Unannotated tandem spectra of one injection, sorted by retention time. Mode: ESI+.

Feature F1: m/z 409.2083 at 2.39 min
407.193;100
406.879;33
397.188;33
392.188;31
360.932;40
279.108;31
251.106;31
241.085;32
240.102;40
231.054;29
226.124;33
223.135;32
209.079;41
207.066;29
187.069;31
159.095;47
137.059;40
136.081;33
129.103;31
125.044;37
111.090;31
109.027;29

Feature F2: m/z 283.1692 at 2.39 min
281.132;100
268.095;33
267.161;28
265.146;58
261.064;40
244.229;28
243.121;33
230.154;28
230.057;30
209.951;34
204.144;27
192.178;30
165.136;27
147.110;33
145.065;26
144.097;28
123.047;32
122.076;28
111.078;28
109.098;30
105.034;45
103.076;26

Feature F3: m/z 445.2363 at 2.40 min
445.232;4
443.702;3
283.161;4
266.147;16
265.143;100
248.135;11
247.132;22
235.136;4
217.117;9
215.135;4
193.088;7
189.091;9
181.066;5
159.078;7
147.083;4
145.102;4
131.084;3
123.085;4
119.084;3
111.043;4
107.085;4
105.070;6

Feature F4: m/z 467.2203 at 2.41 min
464.191;46
447.172;52
427.232;46
376.153;46
344.105;46
339.199;48
328.123;50
328.069;52
322.736;48
308.020;50
306.165;90
287.153;100
286.184;50
265.121;44
252.115;56
236.119;48
235.100;58
232.074;44
214.111;44
213.111;92
191.068;50
121.026;50

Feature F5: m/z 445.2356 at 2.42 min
348.100;3
267.144;4
266.147;21
265.144;100
248.136;6
247.133;20
229.118;3
219.138;3
217.122;8
215.142;2
200.119;3
199.110;3
196.090;4
193.087;4
189.091;3
175.111;3
175.071;4
147.081;5
145.064;3
142.074;3
119.088;4
111.042;3

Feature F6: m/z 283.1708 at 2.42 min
281.201;36
281.138;100
268.082;47
265.145;56
251.086;82
247.123;48
245.128;39
242.084;39
227.052;36
215.198;38
197.014;42
189.133;36
161.126;35
159.036;39
151.011;35
147.103;42
142.066;38
123.115;42
111.090;48
109.100;35
95.081;35
95.050;39

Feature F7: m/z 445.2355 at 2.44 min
376.187;2
267.149;2
266.147;15
265.143;100
248.140;2
247.133;15
235.141;3
221.079;3
217.120;5
201.128;2
193.084;3
173.133;3
173.097;3
167.106;3
159.081;3
157.099;2
147.080;5
133.066;2
131.083;3
119.083;2
111.042;3
105.069;2

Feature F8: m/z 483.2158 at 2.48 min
455.115;48
416.257;64
339.100;52
330.153;54
327.126;48
316.126;64
315.123;100
307.082;50
297.107;68
286.113;48
282.105;50
266.090;66
256.086;48
253.142;48
253.088;50
221.047;50
182.072;48
164.082;48
149.060;46
141.117;58
132.910;46
122.037;46

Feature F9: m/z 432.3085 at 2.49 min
417.261;8
416.256;22
415.254;100
405.192;6
371.232;8
367.092;5
341.051;4
328.659;5
327.204;6
316.110;5
309.186;4
281.087;5
270.104;5
265.172;9
263.150;5
222.139;8
221.137;11
193.091;5
177.113;26
162.061;5
133.086;27
115.052;5

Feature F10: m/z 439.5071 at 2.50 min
437.236;100
435.480;6
435.226;10
434.974;11
431.223;3
430.977;4
430.718;5
430.476;8
408.969;4
365.184;3
352.166;5
334.144;3
271.150;4
253.097;6
228.135;4
221.076;4
187.108;5
139.087;3
129.102;4
110.073;6
107.050;4
106.049;8

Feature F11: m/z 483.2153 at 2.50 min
481.249;62
462.192;44
451.226;47
363.101;45
320.126;49
316.129;45
315.122;51
298.138;42
286.149;69
283.149;95
265.085;47
250.080;82
237.046;40
235.112;55
194.034;47
173.070;42
155.082;60
151.040;42
138.064;47
137.059;100
129.108;44
122.035;47

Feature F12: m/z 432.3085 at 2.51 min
429.203;4
426.977;5
416.257;35
415.253;100
403.249;4
398.246;4
373.900;4
372.233;4
371.230;5
369.962;4
327.202;12
285.164;4
283.173;7
267.164;6
221.139;11
219.120;4
213.119;5
178.123;4
177.113;22
175.104;5
133.085;37
100.900;4

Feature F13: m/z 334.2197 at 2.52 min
318.222;11
316.192;15
307.072;12
270.146;20
250.064;10
249.103;12
247.164;69
220.140;10
215.134;18
201.124;14
193.055;13
175.073;20
162.135;10
160.134;100
156.138;10
151.099;10
150.063;21
149.083;11
149.059;87
147.077;35
106.039;16
105.034;52

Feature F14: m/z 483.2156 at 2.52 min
480.746;28
466.734;27
433.165;34
319.177;26
316.117;29
315.120;100
303.078;31
297.109;24
285.108;41
271.099;35
227.079;24
226.088;26
224.069;34
223.043;24
210.072;27
207.048;30
197.006;28
159.073;25
138.066;26
137.078;25
137.060;81
107.044;41

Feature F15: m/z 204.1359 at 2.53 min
204.132;9
186.048;6
183.085;8
178.965;7
167.106;8
163.070;7
159.121;6
158.117;100
144.106;8
141.938;7
121.024;7
120.040;9
105.074;8

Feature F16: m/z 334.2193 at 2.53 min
316.183;17
288.158;8
286.177;14
286.134;8
277.125;9
270.147;12
269.157;8
247.166;16
212.103;10
212.065;8
205.071;9
175.071;26
161.138;14
160.133;54
150.062;34
149.060;100
147.075;15
132.079;9
127.073;9
106.036;8
105.032;31
102.051;8

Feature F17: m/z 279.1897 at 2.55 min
277.111;8
261.106;7
233.165;10
231.111;10
223.079;7
223.052;7
205.036;7
199.146;7
194.092;7
177.137;7
167.091;13
166.086;28
162.900;7
155.101;7
147.122;7
132.100;13
121.084;15
120.081;100
111.082;6
105.070;8
103.055;20
83.110;7

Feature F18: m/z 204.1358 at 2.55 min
202.181;23
186.113;6
175.087;7
167.105;7
161.058;5
160.085;5
160.060;6
159.124;14
158.118;100
145.012;7
144.111;7
143.106;21
136.949;5
133.107;7
132.101;25
131.078;7
112.988;6
102.057;6
98.976;8
80.083;6

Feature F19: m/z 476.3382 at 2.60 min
461.288;8
460.285;19
459.279;100
415.254;6
392.124;5
372.232;4
371.228;6
368.159;3
353.214;4
340.111;3
337.102;4
317.106;5
309.186;6
307.120;4
303.055;4
265.161;16
251.123;3
223.147;6
221.136;11
213.122;4
177.113;17
133.087;35

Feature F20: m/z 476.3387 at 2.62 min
474.278;5
462.748;4
461.276;6
460.282;29
459.279;100
416.258;6
415.250;9
371.224;6
361.147;4
353.216;6
309.187;5
285.065;4
265.165;9
239.154;6
235.106;4
221.138;12
203.094;4
178.116;7
177.112;24
134.088;5
133.087;14
131.049;4

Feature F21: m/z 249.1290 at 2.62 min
231.098;37
229.076;35
221.116;30
219.104;46
217.146;45
217.083;31
204.081;46
199.070;45
189.092;45
187.075;89
175.074;35
157.063;34
155.049;37
149.133;34
146.068;31
144.057;42
142.068;42
141.067;53
132.056;52
131.087;52
115.055;100
102.045;52

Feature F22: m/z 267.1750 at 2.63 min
265.142;9
251.121;5
250.113;27
249.148;5
249.113;100
231.135;11
219.104;10
207.098;10
187.076;11
183.063;6
171.041;7
161.100;13
159.083;8
144.057;7
141.070;7
134.077;5
130.038;5
129.068;9
128.063;21
120.081;5
117.065;7
115.054;13

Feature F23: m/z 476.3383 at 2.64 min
461.280;4
460.283;23
459.279;100
415.253;5
371.229;6
353.216;5
327.203;2
320.099;2
309.189;5
297.146;3
283.172;3
279.139;4
267.154;5
265.165;5
239.148;2
221.138;6
178.113;3
177.113;22
175.095;2
134.088;6
133.086;22
131.070;2

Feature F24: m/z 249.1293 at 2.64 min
232.102;39
231.101;100
230.115;52
219.098;51
216.080;52
197.056;35
196.086;36
189.092;57
166.059;36
160.053;56
159.078;64
157.064;48
155.060;33
145.063;47
142.077;64
141.068;92
139.079;36
131.089;35
129.071;87
128.064;95
115.055;84
105.067;65

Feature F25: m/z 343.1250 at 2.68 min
341.195;8
341.148;8
330.041;6
326.094;6
325.095;6
303.088;7
276.063;6
213.159;12
199.131;9
193.088;6
185.165;9
183.071;8
181.048;40
167.070;6
164.078;33
163.076;100
138.032;6
116.108;7
105.033;54
104.069;6
99.045;8
97.029;6

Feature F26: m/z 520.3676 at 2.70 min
505.316;12
504.309;19
503.305;100
429.758;9
415.244;11
337.103;13
320.105;10
265.161;14
237.111;12
221.137;21
219.102;46
203.128;9
197.126;9
190.999;9
189.089;12
177.112;29
174.066;14
170.078;10
167.065;9
144.076;10
135.106;9
133.084;15

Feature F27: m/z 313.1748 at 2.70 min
295.089;9
254.095;9
250.088;8
247.080;9
211.978;9
202.098;10
201.098;10
177.021;8
170.049;8
166.090;9
151.039;20
150.065;9
149.060;100
123.111;8
121.083;12
120.081;21
110.070;8
108.083;8
105.033;19
99.043;8
95.084;16
95.051;9

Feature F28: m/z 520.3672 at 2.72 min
506.314;2
504.311;22
503.305;100
459.282;7
427.770;2
415.254;6
397.246;3
365.141;3
353.216;3
337.108;7
309.189;5
281.131;2
266.164;2
265.163;12
264.180;3
221.139;13
219.102;13
215.067;2
177.114;21
175.099;5
159.093;2
133.086;18

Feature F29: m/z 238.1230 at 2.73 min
228.045;6
221.115;6
220.106;9
219.099;7
219.059;6
201.084;6
193.107;12
192.103;58
167.088;7
166.087;28
161.050;7
155.065;6
141.089;7
139.117;8
121.082;11
120.081;100
109.100;7
106.042;8
105.034;18
103.053;27
99.042;7
93.071;7

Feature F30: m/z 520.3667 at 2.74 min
506.314;3
505.312;9
504.308;35
503.306;100
459.279;6
441.272;3
415.249;5
371.227;3
353.215;5
337.106;8
309.191;12
283.172;4
265.167;5
222.138;3
221.138;13
188.092;3
178.116;5
177.112;7
175.098;3
134.090;6
133.086;22
131.069;5

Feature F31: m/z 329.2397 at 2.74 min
327.207;17
320.115;10
312.194;18
311.206;14
261.157;10
258.171;10
256.134;11
250.187;10
211.070;10
209.119;10
207.134;11
189.081;10
175.117;17
158.098;10
157.082;9
156.106;10
155.103;13
149.059;100
116.068;9
109.101;18
105.035;46
93.073;10

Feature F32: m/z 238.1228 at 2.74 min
221.116;6
220.106;6
219.098;8
213.059;5
193.106;13
192.102;61
189.095;5
184.138;5
176.075;5
167.090;8
166.088;18
163.075;8
159.103;5
151.082;5
147.043;5
125.093;6
121.085;5
120.081;100
111.082;5
107.087;8
105.033;9
103.055;19

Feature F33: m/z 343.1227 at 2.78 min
341.194;8
326.095;9
325.092;25
283.171;8
279.071;8
245.068;6
213.160;11
199.060;23
185.165;25
182.050;16
181.049;91
164.079;13
163.075;100
162.051;6
153.053;9
145.058;6
140.047;16
123.044;8
118.088;7
106.037;10
105.034;42
97.027;7

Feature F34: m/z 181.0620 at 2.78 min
171.066;57
168.069;57
159.966;55
159.056;77
154.057;52
153.052;100
139.030;59
137.091;48
137.061;50
125.061;70
123.111;59
123.001;61
112.955;52
109.065;59
108.097;57
108.020;57
107.089;70
100.931;48
97.973;57
97.031;50
95.073;52
95.013;48

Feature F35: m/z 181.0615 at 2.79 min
171.062;44
168.077;23
167.029;26
159.970;22
155.101;23
155.057;22
153.054;100
151.074;23
148.050;23
147.086;22
142.066;23
138.030;61
125.061;54
123.078;25
123.045;27
113.965;23
111.040;25
110.035;50
108.019;24
97.970;29
95.051;24
95.015;23

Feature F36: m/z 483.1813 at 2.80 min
451.167;5
344.104;5
343.100;19
325.122;4
325.088;9
320.094;4
253.142;4
249.078;4
232.071;6
231.068;11
207.064;4
203.068;6
199.060;7
184.033;4
183.098;4
182.054;15
181.050;100
153.053;15
151.038;6
143.051;6
140.048;5
138.033;7

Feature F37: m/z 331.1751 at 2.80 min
313.141;16
288.131;11
287.129;26
285.109;23
281.113;15
255.101;26
253.121;13
224.086;11
214.067;10
210.066;15
205.068;12
167.069;12
166.075;13
163.113;10
163.072;11
151.074;31
151.037;11
150.061;13
149.060;100
146.037;16
137.062;21
105.033;46

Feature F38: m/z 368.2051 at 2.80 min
368.211;11
366.138;69
365.132;13
344.101;8
314.114;9
311.130;10
309.131;8
287.055;8
285.279;9
237.141;10
236.139;100
218.127;37
213.088;8
203.088;8
201.120;12
149.058;19
148.049;20
138.029;7
134.068;8
129.065;8
120.051;8
107.050;7

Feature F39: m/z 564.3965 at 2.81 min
550.343;4
549.336;8
548.336;41
547.333;100
503.306;7
459.284;8
415.259;4
397.244;4
355.228;5
353.221;6
337.107;5
309.195;12
307.153;4
283.172;6
266.167;6
265.168;6
221.137;9
177.111;16
175.098;7
133.086;21
131.071;4
89.059;4

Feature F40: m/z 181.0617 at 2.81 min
171.071;58
170.059;37
169.073;50
165.093;42
153.056;100
147.045;55
141.954;35
141.056;38
139.070;45
138.029;35
135.046;45
125.098;33
124.008;35
123.009;57
121.098;43
110.070;37
110.037;85
107.013;35
101.061;37
97.967;37
96.939;33
95.012;62

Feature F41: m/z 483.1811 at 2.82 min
387.230;8
353.050;7
343.101;24
325.094;11
284.078;7
283.074;11
261.115;8
249.079;9
247.042;6
232.064;10
231.065;18
207.064;8
199.053;16
182.050;22
181.050;100
177.055;6
171.069;7
169.052;6
151.039;8
142.028;9
138.031;9
125.058;7

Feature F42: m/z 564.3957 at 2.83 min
549.343;12
548.340;45
547.333;100
503.313;12
485.308;6
459.282;6
441.259;6
396.083;6
371.243;6
365.138;13
337.106;18
325.153;7
309.189;8
307.151;6
251.129;9
222.143;6
221.135;7
219.122;6
207.067;7
177.113;27
175.097;7
133.085;35

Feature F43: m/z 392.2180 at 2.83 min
384.177;5
373.129;5
293.089;5
285.113;6
269.085;5
261.154;21
260.151;100
247.133;5
232.995;5
207.100;5
204.106;5
189.062;17
188.055;9
187.077;5
182.080;8
177.988;5
174.073;6
173.067;11
172.110;5
172.063;9
161.059;6
160.061;21

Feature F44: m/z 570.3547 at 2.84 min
568.504;35
525.778;38
461.906;35
373.043;35
361.161;52
357.123;36
351.204;42
323.140;41
321.123;36
317.078;39
307.149;33
307.117;33
281.077;51
251.002;35
244.123;33
219.100;100
186.056;36
182.090;43
181.052;54
167.070;94
137.064;41
120.081;33

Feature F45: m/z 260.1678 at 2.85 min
246.115;32
227.165;62
227.126;68
212.885;30
209.152;76
199.132;31
198.075;30
191.147;44
189.112;43
189.059;38
188.056;72
186.074;29
172.062;69
171.100;47
160.060;100
143.073;29
127.114;45
121.042;33
119.037;29
113.065;28
109.103;28
93.029;29

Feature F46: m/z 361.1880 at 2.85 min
343.151;8
317.137;13
299.186;6
299.123;6
288.168;5
286.120;7
265.114;5
251.078;5
227.127;5
200.184;6
194.070;6
191.085;6
189.094;7
181.080;11
181.052;5
167.070;7
164.077;9
163.074;100
156.113;5
141.091;5
129.069;5
105.033;26

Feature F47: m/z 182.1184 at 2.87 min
180.160;2
169.083;1
167.060;2
165.134;2
164.136;11
163.133;100
163.088;1
163.029;1
160.075;2
155.071;1
154.076;3
153.055;1
145.124;2
131.038;3
119.058;1
111.011;2
108.017;2
107.070;16
101.097;2
100.987;1
95.024;1
89.059;2

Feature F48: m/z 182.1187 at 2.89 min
164.136;9
163.133;100
163.028;2
157.054;1
154.074;4
149.048;1
145.131;1
145.017;1
131.038;2
129.023;2
113.027;2
111.013;1
107.071;8
101.095;1
100.990;2
95.049;1

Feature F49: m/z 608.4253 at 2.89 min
606.009;5
592.365;57
591.363;100
589.346;6
517.704;5
503.289;7
449.138;5
446.134;6
441.269;5
415.254;5
397.237;9
365.135;8
309.191;6
285.092;6
268.159;20
267.155;26
249.147;8
221.140;17
199.127;5
181.047;6
177.113;18
133.086;30

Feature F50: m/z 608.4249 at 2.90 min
606.003;10
605.500;7
593.367;14
592.361;35
591.357;100
525.614;7
503.315;8
482.793;7
472.283;7
436.163;7
371.221;8
365.131;21
353.213;7
337.100;9
303.054;9
269.162;9
268.160;15
267.156;81
265.168;13
177.108;19
166.085;8
133.087;22

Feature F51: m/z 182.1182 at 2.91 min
180.165;3
180.075;5
165.146;1
164.136;8
163.133;100
163.027;3
155.071;1
147.033;1
141.957;2
139.051;1
131.039;2
129.023;2
126.051;1
123.115;1
120.055;1
119.001;1
113.026;2
109.100;1
108.075;2
107.071;14
100.993;2
95.083;1

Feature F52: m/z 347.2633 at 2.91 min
328.159;2
327.163;4
296.134;2
295.132;5
263.104;2
222.068;2
208.105;2
202.078;3
187.077;2
186.119;8
185.116;100
164.078;4
163.075;18
155.058;2
151.075;4
138.066;4
137.060;48
133.066;11
131.049;3
122.036;11
105.034;2
94.043;4

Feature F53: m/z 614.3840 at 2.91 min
537.179;56
527.640;56
521.316;56
449.268;58
436.158;60
376.986;56
373.124;58
369.223;70
344.160;58
313.234;53
303.130;65
295.105;53
277.108;63
269.159;100
268.156;53
230.115;53
211.027;56
197.092;56
181.046;58
173.130;63
158.094;56
132.059;60

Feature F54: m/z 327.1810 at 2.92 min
325.198;25
325.152;12
301.131;9
296.137;15
295.133;45
293.212;10
283.210;14
256.105;12
163.132;20
163.076;93
151.077;28
149.057;12
147.084;9
145.065;11
138.062;20
137.060;100
133.063;41
131.048;14
122.035;10
107.069;17
103.053;12
94.042;10

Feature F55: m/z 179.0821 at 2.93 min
169.068;9
168.059;8
165.059;8
164.134;18
163.133;52
162.064;12
161.060;39
147.044;100
139.979;8
139.117;8
137.062;8
136.054;11
133.066;29
123.085;8
123.045;8
121.110;12
119.049;62
116.986;8
108.075;8
107.070;22
107.050;17
95.049;8

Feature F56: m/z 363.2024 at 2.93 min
340.174;11
327.158;20
309.204;16
296.134;21
295.134;28
283.151;11
282.098;12
273.095;20
215.023;11
211.064;14
193.046;15
181.050;15
164.079;31
163.076;68
163.050;14
151.073;15
143.094;12
138.064;21
137.059;100
122.037;32
106.036;14
103.052;12

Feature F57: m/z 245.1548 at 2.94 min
237.101;4
228.134;9
227.128;52
222.115;4
216.056;5
211.131;5
190.116;12
189.112;78
172.103;14
171.101;100
154.092;4
153.092;11
143.106;9
141.092;5
135.081;10
127.101;5
126.099;10
125.096;90
107.086;15
98.108;7
97.100;13
93.067;7

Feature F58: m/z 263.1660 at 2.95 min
261.108;11
247.089;7
246.139;16
245.137;95
228.130;13
227.165;16
227.128;100
217.045;7
210.156;12
209.153;22
189.111;43
182.099;6
174.005;5
172.105;9
171.101;43
143.106;11
135.082;24
126.099;11
125.097;28
117.068;6
107.086;11
97.102;17

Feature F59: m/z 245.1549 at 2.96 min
227.130;58
226.142;13
218.006;13
207.139;23
207.068;15
198.185;33
191.111;19
190.115;13
189.112;59
185.043;13
183.101;18
171.100;73
153.092;26
141.090;31
140.118;14
135.080;15
133.102;29
125.095;100
121.037;13
109.099;18
107.087;21
97.101;21

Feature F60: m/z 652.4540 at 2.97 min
638.385;6
637.396;8
636.391;38
635.382;100
591.849;6
503.314;7
501.159;7
397.249;10
393.188;8
353.216;14
338.107;15
337.104;51
307.147;9
285.131;11
247.090;8
239.144;7
221.134;11
177.114;19
133.084;28
131.073;10
108.054;6
107.085;6

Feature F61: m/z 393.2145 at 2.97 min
391.209;67
391.156;79
390.681;46
390.186;46
383.160;46
375.154;42
355.164;48
348.147;46
264.137;100
246.100;50
239.104;46
233.081;50
231.063;48
209.098;46
193.082;42
193.052;42
166.067;58
155.069;48
149.058;40
148.985;46
147.117;52
145.060;48

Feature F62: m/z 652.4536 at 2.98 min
637.392;8
636.384;37
635.383;60
542.522;4
512.100;5
413.119;5
394.189;6
365.136;4
353.219;7
339.111;4
338.105;13
337.105;100
309.193;8
308.159;5
307.155;8
307.111;4
283.180;5
241.110;5
221.138;5
177.113;13
157.126;4
133.086;10

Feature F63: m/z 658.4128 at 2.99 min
656.679;100
643.998;57
635.339;69
624.332;67
574.688;71
543.180;62
525.847;62
513.140;57
493.285;59
437.134;74
324.237;57
291.098;64
290.112;71
267.086;55
221.082;57
201.121;59
195.115;55
191.107;57
162.061;55
151.035;90
148.137;67
129.103;59

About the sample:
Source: Homo sapiens
MS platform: maXis
Material: skin swab
Data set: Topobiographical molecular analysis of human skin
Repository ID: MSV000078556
